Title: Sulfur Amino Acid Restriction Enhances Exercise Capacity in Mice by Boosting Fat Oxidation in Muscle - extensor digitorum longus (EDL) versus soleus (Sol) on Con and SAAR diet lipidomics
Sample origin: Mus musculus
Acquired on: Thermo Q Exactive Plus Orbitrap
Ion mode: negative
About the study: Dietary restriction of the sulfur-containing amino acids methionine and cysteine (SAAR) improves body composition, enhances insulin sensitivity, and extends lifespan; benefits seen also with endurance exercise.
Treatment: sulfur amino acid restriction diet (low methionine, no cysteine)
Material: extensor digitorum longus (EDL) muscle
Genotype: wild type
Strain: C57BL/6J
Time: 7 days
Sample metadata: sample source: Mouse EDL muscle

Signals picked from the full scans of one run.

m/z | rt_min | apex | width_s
749.705 | 15.68 | 2.3e5 | 10
329.161 | 15.68 | 2.3e5 | 11
983.876 | 15.68 | 2.3e5 | 8
955.845 | 15.68 | 2.2e5 | 7
789.735 | 15.68 | 2.1e5 | 11
299.187 | 15.68 | 2.0e5 | 14
226.982 | 15.68 | 1.9e5 | 10
313.239 | 15.68 | 1.9e5 | 11
981.711 | 15.68 | 1.9e5 | 8
287.150 | 15.68 | 1.9e5 | 11
273.098 | 15.68 | 1.9e5 | 17
671.587 | 15.68 | 1.9e5 | 13
315.145 | 15.68 | 1.8e5 | 14
217.108 | 15.68 | 1.8e5 | 10
501.206 | 15.68 | 1.8e5 | 6
321.211 | 15.68 | 1.7e5 | 13
255.124 | 15.68 | 1.7e5 | 10
259.155 | 15.68 | 1.7e5 | 13
201.905 | 15.68 | 1.7e5 | 8
981.769 | 15.68 | 1.7e5 | 10
368.242 | 15.68 | 1.7e5 | 6
691.662 | 15.68 | 1.7e5 | 11
244.957 | 15.68 | 1.7e5 | 7
387.026 | 15.68 | 1.7e5 | 6
285.134 | 15.68 | 1.6e5 | 13
345.156 | 15.68 | 1.6e5 | 14
573.494 | 15.68 | 1.5e5 | 10
403.198 | 15.68 | 1.5e5 | 11
699.477 | 15.68 | 1.5e5 | 14
283.192 | 15.68 | 1.5e5 | 21
299.114 | 15.68 | 1.5e5 | 17
383.167 | 15.68 | 1.5e5 | 7
331.140 | 15.68 | 1.5e5 | 15
269.103 | 15.68 | 1.4e5 | 14
225.985 | 15.68 | 1.4e5 | 7
410.162 | 15.68 | 1.4e5 | 6
231.124 | 15.68 | 1.4e5 | 11
317.161 | 15.68 | 1.4e5 | 15
503.250 | 15.68 | 1.4e5 | 11
259.083 | 15.68 | 1.3e5 | 13
209.027 | 15.68 | 1.3e5 | 8
343.176 | 15.68 | 1.3e5 | 11
283.119 | 15.68 | 1.3e5 | 15
206.906 | 15.68 | 1.2e5 | 11
331.177 | 15.68 | 1.2e5 | 18
327.218 | 15.68 | 1.2e5 | 11
375.166 | 15.68 | 1.2e5 | 17
245.140 | 15.68 | 1.2e5 | 8
357.192 | 15.68 | 1.2e5 | 45
229.072 | 15.68 | 1.2e5 | 8
295.155 | 15.68 | 1.1e5 | 11
803.750 | 15.68 | 9.8e4 | 28
341.109 | 15.70 | 6.8e5 | 14
242.176 | 15.70 | 6.1e5 | 8
806.572 | 15.70 | 4.9e5 | 8
404.105 | 15.70 | 4.3e5 | 11
353.201 | 15.70 | 4.0e5 | 10
717.573 | 15.70 | 3.9e5 | 13
995.787 | 15.70 | 3.2e5 | 11
790.632 | 15.70 | 3.1e5 | 18
243.124 | 15.70 | 3.0e5 | 13
273.135 | 15.70 | 2.9e5 | 17
701.517 | 15.70 | 2.8e5 | 8
831.662 | 15.70 | 2.6e5 | 8
973.811 | 15.70 | 2.5e5 | 7
229.145 | 15.70 | 2.4e5 | 13
628.482 | 15.70 | 2.4e5 | 8
241.108 | 15.70 | 2.3e5 | 14
257.103 | 15.70 | 2.3e5 | 13
671.491 | 15.70 | 2.2e5 | 10
200.950 | 15.70 | 2.2e5 | 10
202.903 | 15.70 | 2.1e5 | 10
315.181 | 15.70 | 2.0e5 | 14
832.645 | 15.70 | 2.0e5 | 13
870.565 | 15.70 | 2.0e5 | 7
626.530 | 15.70 | 2.0e5 | 6
301.166 | 15.70 | 1.7e5 | 10
975.815 | 15.70 | 1.7e5 | 6
301.130 | 15.70 | 1.7e5 | 14
359.172 | 15.70 | 1.7e5 | 14
227.129 | 15.70 | 1.7e5 | 15
949.765 | 15.70 | 1.7e5 | 17
677.646 | 15.70 | 1.6e5 | 8
257.176 | 15.70 | 1.6e5 | 11
734.952 | 15.70 | 1.6e5 | 17
301.202 | 15.70 | 1.6e5 | 11
271.155 | 15.70 | 1.5e5 | 11
337.206 | 15.70 | 1.5e5 | 8
327.145 | 15.70 | 1.4e5 | 17
764.563 | 15.70 | 1.4e5 | 11
696.614 | 15.70 | 1.4e5 | 22
341.161 | 15.70 | 1.4e5 | 15
761.592 | 15.70 | 1.4e5 | 31
271.192 | 15.70 | 1.4e5 | 13
269.140 | 15.70 | 1.4e5 | 18
866.589 | 15.70 | 1.3e5 | 70
840.576 | 15.70 | 1.3e5 | 39
203.905 | 15.70 | 1.3e5 | 7
343.212 | 15.70 | 1.3e5 | 13
213.113 | 15.70 | 1.2e5 | 15
387.203 | 15.70 | 1.2e5 | 17
993.789 | 15.70 | 1.2e5 | 17
285.171 | 15.70 | 1.2e5 | 10
313.130 | 15.70 | 1.2e5 | 10
285.098 | 15.70 | 1.1e5 | 11
357.156 | 15.70 | 1.1e5 | 15
271.083 | 15.70 | 1.0e5 | 11
967.764 | 15.70 | 9.5e4 | 19
473.400 | 15.73 | 5.1e5 | 7
650.574 | 15.73 | 3.2e5 | 11
784.547 | 15.73 | 2.6e5 | 8
490.302 | 15.73 | 2.5e5 | 14
227.093 | 15.73 | 2.4e5 | 13
259.119 | 15.73 | 2.4e5 | 18
463.378 | 15.73 | 2.1e5 | 11
653.551 | 15.73 | 2.1e5 | 7
926.591 | 15.73 | 1.8e5 | 7
763.267 | 15.73 | 1.5e5 | 18
431.229 | 15.73 | 1.4e5 | 24
241.145 | 15.73 | 1.4e5 | 25
211.098 | 15.73 | 1.3e5 | 15
223.134 | 15.73 | 1.1e5 | 31
329.124 | 15.73 | 1.1e5 | 14
289.130 | 15.73 | 1.1e5 | 11
602.529 | 15.75 | 6.1e5 | 11
774.637 | 15.75 | 4.7e5 | 17
744.592 | 15.75 | 4.2e5 | 14
728.534 | 15.75 | 2.9e5 | 11
630.552 | 15.75 | 2.6e5 | 7
903.632 | 15.75 | 2.3e5 | 8
758.571 | 15.75 | 1.5e5 | 8
343.140 | 15.75 | 1.4e5 | 11
213.077 | 15.75 | 1.4e5 | 15
725.560 | 15.77 | 5.9e5 | 21
627.576 | 15.77 | 5.2e5 | 8
778.596 | 15.77 | 4.0e5 | 7
728.596 | 15.77 | 3.7e5 | 8
754.548 | 15.77 | 3.2e5 | 15
779.595 | 15.77 | 3.2e5 | 7
797.649 | 15.77 | 3.1e5 | 10
727.530 | 15.77 | 2.7e5 | 13
664.965 | 15.77 | 1.9e5 | 76
701.578 | 15.77 | 1.6e5 | 10
761.918 | 15.77 | 1.5e5 | 17
808.705 | 15.77 | 1.4e5 | 10
815.562 | 15.77 | 1.2e5 | 94
468.282 | 15.77 | 9.6e4 | 7
670.601 | 15.77 | 9.2e4 | 10
940.671 | 15.80 | 6.3e5 | 10
929.649 | 15.80 | 3.9e5 | 10
768.672 | 15.80 | 2.4e5 | 8
796.587 | 15.80 | 2.4e5 | 10
956.663 | 15.80 | 2.1e5 | 15
581.458 | 15.80 | 8.6e4 | 6
916.627 | 15.82 | 1.3e5 | 8
819.651 | 15.82 | 9.9e4 | 11
563.552 | 15.84 | 3.2e5 | 10
746.511 | 15.84 | 2.9e5 | 20
553.447 | 15.84 | 2.3e5 | 7
645.620 | 15.84 | 1.7e5 | 10
719.485 | 15.84 | 1.2e5 | 7
250.145 | 15.84 | 8.5e4 | 6
884.683 | 15.86 | 8.0e5 | 14
741.321 | 15.86 | 6.5e5 | 21
743.529 | 15.86 | 4.8e5 | 8
702.497 | 15.86 | 3.5e5 | 15
594.547 | 15.86 | 2.7e5 | 8
745.707 | 15.86 | 2.7e5 | 11
609.559 | 15.86 | 2.3e5 | 11
597.584 | 15.86 | 1.9e5 | 41
887.656 | 15.86 | 1.5e5 | 11
505.499 | 15.86 | 1.4e5 | 11
847.824 | 15.86 | 1.0e5 | 13
745.504 | 15.86 | 9.0e4 | 11
723.537 | 15.89 | 4.7e5 | 13
786.519 | 15.89 | 4.3e5 | 10
578.553 | 15.89 | 2.3e5 | 13
813.538 | 15.89 | 2.2e5 | 11
892.567 | 15.89 | 1.6e5 | 11
685.506 | 15.89 | 1.5e5 | 10
742.536 | 15.89 | 1.1e5 | 7
677.549 | 15.89 | 9.3e4 | 6
714.302 | 15.91 | 4.1e5 | 18
824.663 | 15.91 | 2.0e5 | 14
966.687 | 15.91 | 1.2e5 | 11
627.477 | 15.93 | 4.5e5 | 11
695.526 | 15.93 | 3.4e5 | 11
698.504 | 15.93 | 2.2e5 | 15
719.691 | 15.93 | 1.2e5 | 10
567.421 | 15.93 | 1.0e5 | 25
613.505 | 15.93 | 9.1e4 | 10
610.563 | 15.93 | 8.6e4 | 8
629.474 | 15.96 | 1.4e5 | 10
862.594 | 15.96 | 1.1e5 | 39
673.651 | 15.96 | 8.5e4 | 7
681.529 | 15.96 | 8.4e4 | 7
538.520 | 15.98 | 2.3e5 | 10
738.661 | 15.98 | 2.1e5 | 10
850.610 | 15.98 | 9.4e4 | 8
537.489 | 16.00 | 4.3e5 | 34
701.493 | 16.00 | 3.8e5 | 10
848.695 | 16.00 | 2.0e5 | 10
703.496 | 16.00 | 1.8e5 | 17
924.675 | 16.00 | 1.6e5 | 10
728.512 | 16.00 | 1.6e5 | 7
711.521 | 16.00 | 8.6e4 | 7
818.629 | 16.03 | 5.0e5 | 10
769.544 | 16.03 | 2.0e5 | 10
647.635 | 16.03 | 1.6e5 | 14
775.754 | 16.03 | 1.1e5 | 29
710.315 | 16.03 | 1.1e5 | 217
782.651 | 16.03 | 1.1e5 | 7
874.708 | 16.05 | 3.4e5 | 10
677.493 | 16.05 | 2.6e5 | 8
800.661 | 16.05 | 2.3e5 | 10
984.742 | 16.05 | 2.0e5 | 8
639.521 | 16.05 | 1.6e5 | 14
745.543 | 16.05 | 1.4e5 | 8
891.719 | 16.05 | 8.4e4 | 7
836.643 | 16.07 | 4.8e5 | 10
884.579 | 16.07 | 4.7e5 | 8
950.692 | 16.07 | 3.7e5 | 10
721.545 | 16.07 | 3.3e5 | 10
860.535 | 16.07 | 1.9e5 | 8
887.554 | 16.07 | 1.1e5 | 6
709.565 | 16.07 | 8.8e4 | 20
893.609 | 16.07 | 8.5e4 | 24
704.512 | 16.07 | 8.4e4 | 13
653.493 | 16.10 | 5.0e5 | 10
710.643 | 16.10 | 5.0e5 | 11
835.646 | 16.10 | 4.6e5 | 11
941.695 | 16.10 | 3.8e5 | 11
871.661 | 16.10 | 2.5e5 | 8
683.624 | 16.10 | 2.2e5 | 13
808.666 | 16.10 | 2.1e5 | 10
863.663 | 16.10 | 1.9e5 | 13
724.517 | 16.10 | 1.8e5 | 10
680.512 | 16.10 | 1.4e5 | 11
663.522 | 16.10 | 1.1e5 | 6
697.503 | 16.10 | 1.1e5 | 15
917.647 | 16.10 | 1.0e5 | 7
692.343 | 16.10 | 9.6e4 | 8
772.587 | 16.12 | 6.7e5 | 10
754.578 | 16.12 | 4.5e5 | 20
900.670 | 16.12 | 1.4e5 | 21
829.597 | 16.15 | 2.4e5 | 14
862.662 | 16.15 | 2.0e5 | 13
689.682 | 16.15 | 1.9e5 | 10
535.508 | 16.15 | 1.1e5 | 18
915.599 | 16.15 | 9.2e4 | 6
833.760 | 16.15 | 8.4e4 | 21
848.640 | 16.17 | 7.4e5 | 10
661.440 | 16.17 | 4.6e5 | 11
997.855 | 16.17 | 4.5e5 | 14
812.662 | 16.17 | 4.1e5 | 10
969.610 | 16.17 | 2.7e5 | 8
723.581 | 16.17 | 2.5e5 | 13
954.688 | 16.17 | 2.3e5 | 10
885.708 | 16.17 | 1.6e5 | 10
477.393 | 16.17 | 1.5e5 | 10
615.443 | 16.17 | 1.5e5 | 10
649.590 | 16.17 | 1.2e5 | 32
973.810 | 16.17 | 1.2e5 | 13
509.457 | 16.17 | 1.1e5 | 24
610.579 | 16.19 | 4.5e5 | 10
573.489 | 16.19 | 1.5e5 | 10
756.589 | 16.19 | 1.1e5 | 14
787.612 | 16.19 | 9.4e4 | 8
743.444 | 16.19 | 9.2e4 | 7
727.554 | 16.22 | 7.6e5 | 11
828.595 | 16.22 | 5.0e5 | 17
479.484 | 16.22 | 3.7e5 | 56
805.765 | 16.22 | 1.4e5 | 14
981.871 | 16.22 | 9.4e4 | 15
886.590 | 16.22 | 9.3e4 | 15
733.708 | 16.22 | 9.2e4 | 13
713.537 | 16.22 | 8.9e4 | 10
655.564 | 16.24 | 4.8e5 | 10
805.593 | 16.24 | 3.8e5 | 15
501.432 | 16.24 | 3.4e5 | 10
628.545 | 16.24 | 3.3e5 | 10
670.532 | 16.24 | 2.9e5 | 8
713.621 | 16.24 | 2.8e5 | 13
647.484 | 16.24 | 2.4e5 | 10
844.687 | 16.24 | 1.7e5 | 13
637.592 | 16.24 | 1.6e5 | 13
818.591 | 16.24 | 1.4e5 | 88
807.631 | 16.24 | 1.2e5 | 18
977.730 | 16.24 | 1.2e5 | 27
519.421 | 16.24 | 1.1e5 | 35
421.405 | 16.24 | 1.0e5 | 18
820.645 | 16.24 | 9.7e4 | 8
924.859 | 16.24 | 9.1e4 | 8
617.458 | 16.24 | 8.6e4 | 6
631.546 | 16.24 | 8.5e4 | 7
674.503 | 16.26 | 5.3e5 | 11
827.598 | 16.26 | 5.3e5 | 13
592.568 | 16.26 | 2.1e5 | 8
653.469 | 16.26 | 1.7e5 | 7
701.323 | 16.26 | 1.6e5 | 7
551.505 | 16.26 | 9.3e4 | 38
798.603 | 16.29 | 1.3e5 | 14
665.537 | 16.29 | 1.2e5 | 13
791.749 | 16.29 | 1.1e5 | 17
926.687 | 16.29 | 8.4e4 | 10
851.769 | 16.29 | 8.4e4 | 14
702.619 | 16.31 | 9.4e4 | 14
591.453 | 16.33 | 1.3e5 | 7
624.559 | 16.33 | 1.3e5 | 10
671.620 | 16.33 | 9.1e4 | 41
313.217 | 16.36 | 1.9e5 | 18
549.525 | 16.36 | 1.4e5 | 28
773.738 | 16.36 | 9.9e4 | 32
856.689 | 16.38 | 6.0e5 | 10
832.645 | 16.38 | 3.1e5 | 8
696.549 | 16.38 | 2.2e5 | 10
673.503 | 16.38 | 2.1e5 | 17
846.600 | 16.38 | 1.3e5 | 11
938.693 | 16.38 | 8.6e4 | 7
697.545 | 16.40 | 8.1e5 | 8
700.519 | 16.40 | 4.5e5 | 10
569.437 | 16.40 | 1.4e5 | 42
521.437 | 16.40 | 1.4e5 | 13
699.521 | 16.40 | 1.2e5 | 17
877.785 | 16.40 | 1.1e5 | 10
849.754 | 16.40 | 1.0e5 | 10
299.202 | 16.43 | 2.3e5 | 14
703.697 | 16.43 | 1.3e5 | 20
639.521 | 16.43 | 1.1e5 | 13
955.710 | 16.45 | 7.8e5 | 11
876.681 | 16.45 | 5.5e5 | 11
747.723 | 16.45 | 3.8e5 | 10
533.530 | 16.45 | 2.3e5 | 11
931.662 | 16.47 | 1.7e5 | 11
799.660 | 16.47 | 1.4e5 | 8
657.580 | 16.47 | 1.4e5 | 10
813.597 | 16.47 | 1.3e5 | 80
659.481 | 16.47 | 1.1e5 | 7
850.753 | 16.47 | 9.7e4 | 11
681.581 | 16.50 | 2.4e5 | 10
625.438 | 16.50 | 2.2e5 | 8
899.723 | 16.50 | 1.4e5 | 8
848.618 | 16.50 | 1.0e5 | 6
773.588 | 16.52 | 4.4e5 | 8
707.596 | 16.52 | 4.4e5 | 10
787.754 | 16.52 | 2.5e5 | 13
687.667 | 16.52 | 1.5e5 | 8
922.612 | 16.52 | 1.1e5 | 7
753.652 | 16.52 | 1.0e5 | 15
756.592 | 16.54 | 4.4e5 | 11
944.658 | 16.54 | 2.5e5 | 10
644.597 | 16.54 | 2.2e5 | 8
723.561 | 16.54 | 2.1e5 | 10
557.437 | 16.54 | 2.0e5 | 17
630.560 | 16.54 | 1.5e5 | 13
920.613 | 16.54 | 1.4e5 | 10
698.632 | 16.54 | 1.3e5 | 15
726.535 | 16.54 | 1.2e5 | 11
754.657 | 16.54 | 9.3e4 | 17
573.503 | 16.54 | 8.6e4 | 21
655.508 | 16.57 | 3.9e5 | 11
703.509 | 16.57 | 2.7e5 | 6
501.431 | 16.57 | 2.0e5 | 10
771.560 | 16.57 | 1.1e5 | 6
725.647 | 16.57 | 9.6e4 | 6
571.452 | 16.59 | 5.9e5 | 28
979.743 | 16.59 | 1.7e5 | 18
789.624 | 16.59 | 1.6e5 | 11
682.529 | 16.59 | 1.1e5 | 7
730.529 | 16.59 | 1.0e5 | 6
637.590 | 16.59 | 1.0e5 | 11
866.339 | 16.59 | 9.2e4 | 8
654.579 | 16.61 | 6.1e5 | 11
666.605 | 16.61 | 5.7e5 | 10
627.561 | 16.61 | 4.5e5 | 11
709.541 | 16.61 | 2.3e5 | 10
641.537 | 16.61 | 1.7e5 | 13
591.578 | 16.61 | 1.4e5 | 11
669.580 | 16.61 | 9.4e4 | 8
761.737 | 16.61 | 8.7e4 | 10
807.609 | 16.61 | 8.6e4 | 38
679.511 | 16.64 | 3.6e5 | 8
706.528 | 16.64 | 1.1e5 | 8
611.562 | 16.64 | 9.2e4 | 46
753.692 | 16.64 | 8.9e4 | 7
685.542 | 16.66 | 4.2e5 | 10
780.708 | 16.66 | 1.8e5 | 10
747.560 | 16.66 | 1.7e5 | 7
547.546 | 16.66 | 1.3e5 | 8
981.871 | 16.66 | 1.2e5 | 15
962.596 | 16.66 | 1.0e5 | 11
817.801 | 16.66 | 9.8e4 | 10
952.708 | 16.68 | 5.2e5 | 10
753.566 | 16.68 | 4.6e5 | 8
902.685 | 16.68 | 4.1e5 | 11
810.680 | 16.68 | 4.0e5 | 8
876.726 | 16.68 | 2.2e5 | 10
873.677 | 16.71 | 5.7e5 | 8
928.663 | 16.71 | 1.3e5 | 8
836.681 | 16.71 | 1.3e5 | 6
